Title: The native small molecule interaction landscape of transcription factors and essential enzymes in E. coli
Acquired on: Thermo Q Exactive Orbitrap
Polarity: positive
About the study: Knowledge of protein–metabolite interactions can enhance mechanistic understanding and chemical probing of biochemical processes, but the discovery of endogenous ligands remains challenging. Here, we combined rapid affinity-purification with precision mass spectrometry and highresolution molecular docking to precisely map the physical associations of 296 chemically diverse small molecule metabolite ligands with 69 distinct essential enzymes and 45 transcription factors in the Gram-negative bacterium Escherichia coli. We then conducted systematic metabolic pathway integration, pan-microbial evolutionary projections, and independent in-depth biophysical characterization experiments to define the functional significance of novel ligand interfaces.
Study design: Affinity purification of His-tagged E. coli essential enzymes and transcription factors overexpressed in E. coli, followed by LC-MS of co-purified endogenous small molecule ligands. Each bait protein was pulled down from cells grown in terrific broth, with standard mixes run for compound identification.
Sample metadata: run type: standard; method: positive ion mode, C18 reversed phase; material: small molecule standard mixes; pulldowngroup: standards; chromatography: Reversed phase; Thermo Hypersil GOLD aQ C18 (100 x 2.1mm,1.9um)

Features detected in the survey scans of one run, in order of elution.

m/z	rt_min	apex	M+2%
263.042	3.14	2.9e4	-
314.030	3.14	2.9e4	-
285.045	3.14	2.3e4	-
171.042	3.14	2.3e4	-
205.045	3.14	2.3e4	-
280.003	3.14	2.3e4	-
191.071	3.14	2.2e4	-
215.001	3.14	2.2e4	-
390.159	3.14	1.9e4	-
263.107	3.14	1.8e4	-
301.076	3.14	1.6e4	-
242.284	3.16	1.4e5	-
348.217	3.16	3.5e4	-
445.185	3.16	2.7e4	-
318.192	3.16	2.4e4	-
227.090	3.16	2.0e4	-
208.097	3.17	6.8e4	-
257.048	3.17	2.7e4	-
193.122	3.17	2.4e4	-
156.139	3.19	1.0e5	-
342.145	3.19	6.2e4	-
262.108	3.19	3.4e4	-
325.129	3.19	3.1e4	-
226.159	3.19	2.5e4	-
218.212	3.19	2.2e4	-
348.144	3.19	1.8e4	-
232.206	3.19	1.5e4	-
273.042	3.21	1.1e5	-
195.099	3.21	1.1e5	-
177.091	3.21	3.5e4	-
285.097	3.21	3.1e4	-
181.071	3.21	2.8e4	-
193.087	3.21	2.1e4	-
389.054	3.21	2.1e4	-
327.144	3.21	2.0e4	-
352.191	3.23	2.4e5	-
261.042	3.23	7.1e4	-
237.993	3.23	6.7e4	-
254.118	3.23	6.4e4	-
213.070	3.23	5.4e4	-
